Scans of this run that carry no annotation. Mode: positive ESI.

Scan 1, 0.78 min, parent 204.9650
146.0519:12 159.0919:6 169.0375:5 188.0182:6 188.0678:100 189.0725:14

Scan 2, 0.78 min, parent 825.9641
228.9122:17 248.8769:24 250.9220:32 263.9076:15 319.9409:29 337.8981:19 355.0097:18 360.8865:16 447.9213:19 449.9028:28 451.9067:16 469.9229:18 484.9174:17 521.7545:11 562.9424:19 582.9266:17 583.9331:14 621.7072:10 622.0221:11 693.9532:15 726.6901:8 825.9641:100

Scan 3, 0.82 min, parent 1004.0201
384.3808:13 425.7614:7 482.4628:4 509.9351:6 672.8501:5 735.2380:9 789.9922:11 907.8696:7 922.0136:12 943.9977:100 945.0129:40 945.0773:2 946.0011:11 946.0718:6 949.6031:4 993.8948:4 999.2094:8

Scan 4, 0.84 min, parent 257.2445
103.0677:54 103.0828:68 116.9509:50 197.1453:56 201.1788:100

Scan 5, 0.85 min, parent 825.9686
205.0956:10 241.9283:7 245.8932:10 333.8943:5 337.8886:10 451.9377:11 467.9132:6 486.0989:5 545.9390:8 581.9537:7 582.9249:9 584.9312:7 599.9371:6 622.0244:12 644.0126:11 672.9280:5 693.9451:10 694.9457:6 697.9462:8 711.9833:5 822.0493:5 825.9691:100

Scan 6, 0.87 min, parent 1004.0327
80.9482:8 84.9084:9 342.9054:7 518.0659:6 526.9456:5 686.5551:3 735.1076:6 761.9535:4 865.9144:3 905.1511:6 929.4940:3 943.8122:4 943.8736:10 943.9944:100 944.8842:4 945.0037:14 945.7595:4 945.9899:11

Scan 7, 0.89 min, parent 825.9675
188.0825:6 189.0725:11 233.9678:8 247.8946:6 315.9008:12 336.8700:6 337.8980:8 348.9844:10 379.8981:10 449.9112:6 471.9226:6 559.9152:10 565.9554:6 581.9411:12 583.9316:22 599.9025:7 622.0240:9 657.9542:6 693.9377:7 695.1077:6 822.0067:7 825.9705:100

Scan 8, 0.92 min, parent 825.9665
235.9708:5 244.9352:8 262.8911:8 263.9005:11 284.8944:18 293.8880:13 295.9632:8 306.9652:12 315.8978:9 319.9320:8 338.8847:10 358.9592:7 471.9424:8 549.0112:11 583.8557:6 622.0304:16 673.9145:6 677.9720:10 693.9480:8 711.9743:8 823.0294:15 825.9603:100

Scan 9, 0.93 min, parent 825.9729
175.9898:15 245.8813:9 248.9178:10 254.9223:12 256.9509:17 259.9457:14 315.8843:10 319.0047:11 335.8645:9 337.8813:11 357.9051:16 367.7235:9 378.8682:9 490.8998:10 561.9062:13 581.9170:14 582.9067:12 603.0071:15 621.9417:9 693.9498:16 804.5774:12 825.9617:100

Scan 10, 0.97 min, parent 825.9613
205.0929:10 257.9131:15 263.9009:22 289.9496:9 306.9107:10 355.9023:15 357.8990:10 375.9141:10 432.1079:10 451.9040:16 519.9174:11 562.9343:11 575.9991:12 584.9363:15 614.9290:10 622.0349:13 670.6367:14 678.9612:16 693.9128:13 693.9682:13 728.7212:13 825.9695:100

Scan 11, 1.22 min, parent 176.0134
84.9627:13 85.9282:15 97.0058:16 109.0996:14 116.0675:17 121.0962:21 124.9985:27 130.9826:14 131.9952:12 133.9649:11 134.1030:6 146.9534:17 151.9346:11 156.9778:18 157.9990:100 160.0433:16 176.0108:88

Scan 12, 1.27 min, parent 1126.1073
159.0893:16 176.9713:8 188.0675:94 205.0965:100 205.2458:3 206.0972:13 207.0940:4 314.9225:7 341.9394:7 433.9471:7 453.9396:3 523.5388:9 543.9690:7 888.9162:5 921.8209:7 921.8600:4 922.0132:36 923.0334:10 923.9121:4 924.0128:6 944.0046:4 961.4211:7

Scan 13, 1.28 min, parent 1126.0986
146.0631:5 159.0897:4 188.0341:5 188.0705:28 205.0644:5 205.0950:100 206.1013:10 207.1082:7 245.9778:3 305.1317:4 330.1771:3 451.9542:4 659.7365:3 677.9835:7 778.5620:3 801.0113:4 838.2245:3 839.9122:3 921.8985:3 922.0202:19 923.0017:11 1064.8466:3

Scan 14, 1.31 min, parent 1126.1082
115.9784:3 188.0691:24 189.0735:6 190.0741:4 205.0592:3 205.0963:100 206.0918:11 207.0885:3 216.2208:2 219.1003:4 284.0841:2 434.0385:3 451.9536:3 545.9345:2 642.9314:3 644.8022:2 701.2357:3 806.3386:2 921.9097:2 922.0147:19 923.0267:6

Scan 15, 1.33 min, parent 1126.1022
146.0595:3 159.0920:3 170.0596:4 188.0681:51 189.0721:4 190.0771:4 205.0962:100 206.0915:9 210.1585:3 433.9398:4 434.5307:3 565.2192:3 566.9492:3 585.0201:3 677.9849:3 678.9293:4 789.9960:10 922.0037:25 922.7501:3 923.0473:3 924.9499:3 1122.8256:3

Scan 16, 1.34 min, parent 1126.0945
188.0733:35 189.0700:13 205.0954:100 206.0955:12 207.0985:2 209.0828:2 229.9138:3 292.9486:3 370.9669:3 431.9340:3 454.9391:3 789.9736:4 832.6163:2 921.7753:3 921.8693:3 922.0068:27 923.0182:6 924.0374:2

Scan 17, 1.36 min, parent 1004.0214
168.9341:7 244.9247:7 299.1246:6 342.9243:10 543.8222:6 621.1823:8 651.0237:6 706.2143:5 789.9434:4 837.8026:7 854.8168:9 903.0372:4 943.7781:5 943.8142:8 943.9900:100 944.5891:7 945.0150:22 945.9844:8 949.1373:6

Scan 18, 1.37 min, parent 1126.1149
144.0709:3 159.0930:4 170.0642:4 186.0969:3 188.0011:3 188.0392:4 188.0686:63 189.0445:4 189.0714:5 205.0960:100 206.0970:10 207.0992:2 209.1109:3 321.9377:4 656.0113:2 708.5425:2 741.9990:2 789.9777:3 922.0077:26 923.0140:11 923.0826:2 924.4874:2

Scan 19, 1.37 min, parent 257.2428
85.0977:10 116.0673:5 125.0951:8 138.1204:6 221.0294:5 257.2454:100

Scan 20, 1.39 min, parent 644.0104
188.2092:5 215.9146:8 420.0809:9 585.6603:8 601.2108:16 644.0090:100

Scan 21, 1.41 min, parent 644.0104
105.0280:18 129.9222:8 373.9436:16 405.0038:5 461.9341:16 644.0060:100

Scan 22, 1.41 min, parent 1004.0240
83.0233:7 449.8002:6 464.9448:12 510.1600:3 545.9199:4 552.3882:6 553.9824:9 664.0826:6 677.9861:5 686.1230:2 717.9354:7 838.1055:5 925.9518:4 943.7411:6 943.9116:11 943.9849:100 944.9869:36 945.9825:6 959.0360:5 960.2146:5 962.2708:9

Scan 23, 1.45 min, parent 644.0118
188.0782:11 464.3073:6 488.9850:3 498.8414:12 521.3987:11 644.0131:100

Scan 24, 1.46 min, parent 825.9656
205.0885:9 217.9603:6 250.8990:13 263.9035:7 321.9238:7 335.8851:15 337.9071:7 357.9091:6 408.8016:6 447.9195:8 455.9891:5 469.9221:6 474.9091:7 477.9851:15 513.8890:7 563.9139:8 579.9158:9 581.9348:17 622.0162:5 693.9272:7 806.9882:5 825.9745:100

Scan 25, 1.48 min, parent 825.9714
245.8763:8 247.8784:12 248.9070:9 263.9015:8 299.0717:15 303.0288:8 337.8987:11 339.9498:4 355.9194:7 358.8792:9 359.9066:4 449.8919:7 449.9229:11 469.9221:11 568.2895:8 583.9289:10 622.0297:7 693.9423:17 708.0181:4 711.9407:8 825.9664:100

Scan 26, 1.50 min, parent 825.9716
245.8896:21 255.9129:13 264.1207:16 266.8778:17 272.8983:13 293.8912:15 301.9329:7 337.9059:15 357.9066:7 358.8875:9 443.9096:8 448.9211:10 469.9234:9 471.9197:7 472.8896:11 492.8923:11 579.9237:9 581.9682:9 693.9495:11 694.9520:18 824.4094:7 825.9677:100

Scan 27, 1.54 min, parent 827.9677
229.9170:8 236.9702:10 242.8892:8 245.8847:8 266.8755:10 272.9422:11 315.9314:9 321.9256:12 358.8983:14 359.8646:14 543.8885:7 583.9219:12 619.9546:7 645.0190:7 677.9611:9 693.9178:10 694.9344:6 823.6561:9 825.7265:8 825.9802:100 826.3868:7 827.9793:18

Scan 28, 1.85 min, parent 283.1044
106.0762:96 109.1014:90 151.1524:91 163.1501:60 165.1140:100 191.1754:37 236.8943:71 264.1676:26

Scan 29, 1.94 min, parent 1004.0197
222.8728:6 283.1104:14 375.0829:6 385.0277:10 405.0932:5 479.0002:5 544.8631:8 677.9727:6 735.8184:6 779.0199:7 922.0306:11 943.9890:100 944.9976:17 945.9737:7 968.6744:10

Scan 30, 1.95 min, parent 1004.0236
242.9440:9 263.0976:7 282.8510:5 284.1147:13 284.8224:6 299.0700:9 458.1326:11 483.1532:10 533.0684:16 534.1570:15 741.9863:12 881.2751:7 896.7752:8 928.7677:5 942.4847:8 943.7787:9 943.8769:9 943.9827:100 944.9994:53 946.0223:10

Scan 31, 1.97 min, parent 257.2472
103.0787:62 127.1455:100 173.1590:90 174.1551:62

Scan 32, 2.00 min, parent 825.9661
202.0912:22 209.0716:12 245.8937:12 247.8857:16 265.9039:9 283.0975:12 307.9222:10 310.9051:14 333.1525:10 337.9012:11 358.8761:9 447.8763:10 462.9594:10 528.1412:13 564.9153:12 581.9213:24 644.0331:10 695.8861:11 695.9496:10 822.0021:9 822.0363:10 825.9671:100

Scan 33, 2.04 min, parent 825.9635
220.9306:11 248.9195:10 254.9111:9 259.9158:8 275.9088:10 307.9026:8 320.9258:9 337.8958:13 353.9562:8 441.1280:10 444.9748:9 467.9303:9 469.2440:11 469.9373:12 523.9673:13 545.9473:8 581.9010:9 628.8995:10 670.0586:15 693.9446:16 694.9478:13 825.9692:100

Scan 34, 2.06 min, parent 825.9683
185.9475:11 258.9578:11 263.8739:7 263.8937:8 264.8843:18 271.9975:6 299.9199:9 339.9397:9 360.9659:10 365.9631:7 382.9579:8 441.0123:7 460.7834:6 469.9160:8 547.1247:9 559.9331:6 569.9773:10 581.9462:17 693.9387:10 695.9364:6 713.9714:5 825.9638:100

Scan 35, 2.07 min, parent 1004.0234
219.0961:10 472.9189:11 510.8930:6 579.1082:9 653.1415:8 717.7795:5 785.2410:4 826.6703:8 886.3443:6 921.9966:5 926.4375:5 943.8431:8 943.9004:6 943.9889:100 944.0965:4 944.9905:18 945.9833:7 946.9725:3 947.0225:11 1004.0233:9

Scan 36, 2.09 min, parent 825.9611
245.8903:16 263.9039:8 268.8814:9 286.9012:11 335.0169:10 337.8890:19 378.8877:7 433.9323:13 543.9915:15 551.4244:9 560.9399:10 564.0566:8 581.9579:11 582.9108:10 582.9801:7 598.0692:7 643.9926:8 693.9398:12 708.7355:8 711.1723:8 732.0339:13 825.9634:100

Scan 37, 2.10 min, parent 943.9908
342.8861:4 375.8860:7 595.9828:6 622.0334:3 638.8922:5 645.9105:4 663.3720:4 691.0556:5 762.6479:8 908.7461:8 922.0566:3 929.9681:5 940.1080:4 943.9982:100

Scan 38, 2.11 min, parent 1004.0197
84.0807:14 263.1327:9 273.9274:7 423.1461:4 540.4849:10 574.7419:10 609.0334:6 639.6346:7 737.9637:9 820.3958:4 922.0208:9 926.9896:8 943.9241:11 943.9891:100 944.7501:6 944.9867:17

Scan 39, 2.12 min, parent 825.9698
229.9010:14 263.9034:24 285.0491:14 337.9019:7 345.1510:19 357.8926:13 375.9104:11 440.1881:19 449.9375:6 459.9123:11 470.8902:8 644.0184:13 658.9985:8 660.2654:9 693.9395:15 695.9283:11 706.3179:7 730.3347:6 764.5307:17 783.2976:11 821.9821:9 825.9581:100

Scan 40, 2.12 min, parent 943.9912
251.0908:5 256.1170:9 265.1384:9 338.9902:6 358.8470:5 413.9421:7 452.0400:3 545.9454:4 664.9133:6 694.6989:7 702.7932:5 812.8617:3 905.6453:4 941.5101:8 943.9941:100

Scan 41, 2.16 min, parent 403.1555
136.0767:24 147.0749:37 195.1443:14 197.1115:15 210.1327:16 217.1187:13 225.1440:17 227.1038:15 238.1925:20 244.1304:60 256.8299:17 281.1905:4 282.1816:14 285.0565:18 299.2212:13 321.1986:9 339.2179:7 403.1569:100

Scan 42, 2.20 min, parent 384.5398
101.0680:69 102.0542:34 102.0735:17 110.0702:40 176.0840:20 183.1484:37 207.1229:20 211.1470:19 213.1229:17 215.1098:27 217.1178:99 218.1197:45 227.1062:17 235.1128:21 244.1613:23 266.1233:31 277.0869:20 296.1562:42 314.1671:100 315.1485:24 316.1579:19 363.1813:43

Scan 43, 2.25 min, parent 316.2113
84.0354:12 102.0920:23 115.0824:10 120.0687:11 124.1168:9 129.0646:9 173.1325:11 189.1606:10 201.1215:11 244.0885:7 247.0193:4 258.1543:9 292.9511:9 316.2123:100

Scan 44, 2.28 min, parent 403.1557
181.1166:8 198.0781:7 200.9121:6 217.1113:6 239.1264:7 256.1838:12 285.3416:5 306.1220:5 361.1394:4 403.1511:100

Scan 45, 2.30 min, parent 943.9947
280.1045:4 298.1046:4 301.9200:6 424.4764:6 437.0764:5 454.9281:2 481.4769:3 502.8178:4 533.7244:3 545.9726:7 560.2088:3 565.9772:12 623.1490:2 633.9614:3 638.2477:4 663.7315:5 676.5966:5 677.9519:3 790.9860:5 792.9041:2 905.6221:4 943.9954:100

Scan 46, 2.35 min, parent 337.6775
84.0376:17 116.0750:16 130.0439:17 143.0917:32 143.1141:56 147.0648:15 148.0565:23 171.1116:51 193.0807:16 227.0958:28 231.1298:16 233.1256:20 244.1288:100 245.1236:21 253.0813:29 259.1565:15 261.1194:43 262.1288:16 268.1593:14 270.1986:17 281.1331:16 291.1617:18

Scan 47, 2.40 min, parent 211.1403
118.9666:10 150.9310:18 183.1105:11 183.1484:26 211.1400:100

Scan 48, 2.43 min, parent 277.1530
131.0495:8 166.0310:27 198.9507:15 204.0959:26 204.1266:5 211.1458:25 228.0992:19 232.1438:25 233.1260:32 234.1276:21 244.1277:30 249.1515:31 254.0818:21 254.9553:17 277.1561:100

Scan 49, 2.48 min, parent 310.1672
104.0519:100 105.0564:21 106.1038:4 107.0493:7 115.0747:8 126.0484:11 129.1090:8 130.0314:9 147.0745:8 181.0951:12 201.1060:31 214.1301:7 219.0996:15 226.1536:7 227.1393:8 230.9197:3 244.1636:37 245.0123:4 245.1494:4 282.1613:10 307.1030:7

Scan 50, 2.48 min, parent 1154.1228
230.1085:15 251.1343:13 542.2643:9 573.2960:16 614.6591:19 672.8095:13 738.7840:11 755.8730:14 879.9399:14 922.0034:10 943.6568:16 943.8306:10 943.8728:10 943.9815:100 944.9822:75 945.9779:4 950.7627:6 956.1505:7 958.6517:12

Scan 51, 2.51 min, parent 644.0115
213.1071:17 252.0711:13 268.1707:25 269.1036:16 321.2113:21 362.2258:16 397.1664:31 424.0392:17 435.0159:13 447.2142:19 455.0577:11 469.2818:13 472.2520:14 502.3030:15 539.2625:15 547.3243:14 572.2073:16 583.0235:11 622.4783:16 641.8300:18 642.3333:12 644.0084:100

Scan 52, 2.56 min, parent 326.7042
84.0397:14 120.0753:5 147.0633:7 169.1390:20 183.1450:5 184.1510:12 185.1615:34 197.1302:17 211.1390:12 213.1559:23 214.1623:22 227.1019:14 230.9488:6 244.0695:11 244.1274:100 245.1261:16 285.2823:11 286.2823:17 296.9468:10 303.2820:10 304.0222:16 310.2111:16

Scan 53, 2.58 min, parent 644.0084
118.0832:47 142.0577:29 143.1135:56 193.0969:42 198.1220:43 217.1079:33 226.1141:44 226.9501:45 251.1268:35 290.1264:39 314.1640:56 315.1874:33 355.1560:67 378.0698:36 391.1608:29 472.2407:58 487.2647:32 595.1760:34 596.1793:41 642.1816:50 642.2753:28 642.3382:100

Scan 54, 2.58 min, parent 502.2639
133.0528:18 203.1071:15 211.9454:11 217.0752:18 228.1366:19 240.1305:15 241.1488:19 249.0962:16 263.1448:10 288.9127:12 293.1781:13 307.1674:11 324.0694:11 338.1142:17 342.1713:5 370.1791:14 387.2074:26 502.2648:100

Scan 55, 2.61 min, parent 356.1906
211.1499:15 267.0496:8 285.0379:8 304.0547:12 332.1295:8 356.1928:100

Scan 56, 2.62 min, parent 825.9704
245.8847:10 246.9997:8 267.9026:13 276.1325:14 319.9229:13 335.8965:9 378.0521:10 426.1026:12 434.7920:8 449.9148:11 451.9042:11 469.9072:8 537.9430:8 581.8896:14 581.9232:11 587.3177:12 598.2219:14 636.9500:14 695.9409:8 822.0174:16 823.0034:7 825.9678:100

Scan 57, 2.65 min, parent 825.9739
180.0760:15 185.9292:18 228.9064:12 237.9634:18 245.8945:14 258.9523:13 263.9020:19 267.1047:24 298.9108:12 320.9231:15 335.8760:13 339.9048:14 367.1719:12 371.9519:18 417.1993:13 448.9041:15 449.9291:14 513.8276:16 646.1849:14 668.3710:15 731.1633:17 825.9644:100

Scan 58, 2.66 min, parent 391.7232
130.0460:31 147.0704:49 149.0268:23 155.1194:21 183.1172:56 195.1160:17 200.1356:100 205.0865:25 212.1319:29 213.0875:21 213.1568:17 228.1337:61 244.1625:19 248.1223:53 249.0952:27 263.1371:29 278.1511:15 288.1644:16 308.1968:47 313.2163:26 347.1967:14 365.1574:23

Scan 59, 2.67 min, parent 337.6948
86.0977:9 110.0600:17 123.0476:13 130.0437:18 152.0232:21 157.1668:11 173.0655:10 185.1214:21 185.1686:100 186.1617:18 212.1428:13 213.1565:54 215.1290:15 217.1296:15 237.1194:11 244.1093:21 244.1284:10 244.1598:7 315.1479:13 315.1826:25 315.2123:21 334.1721:37

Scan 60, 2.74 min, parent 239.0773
79.0519:14 154.9873:14 234.0602:19 239.0810:100

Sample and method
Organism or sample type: Staphylococcus aureus
MS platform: maXis
This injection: material: bacterial isolate extract; clinical group: atopic dermatitis; extract: ethyl acetate/methanol 50/50, SPE Oasis HLB
Title: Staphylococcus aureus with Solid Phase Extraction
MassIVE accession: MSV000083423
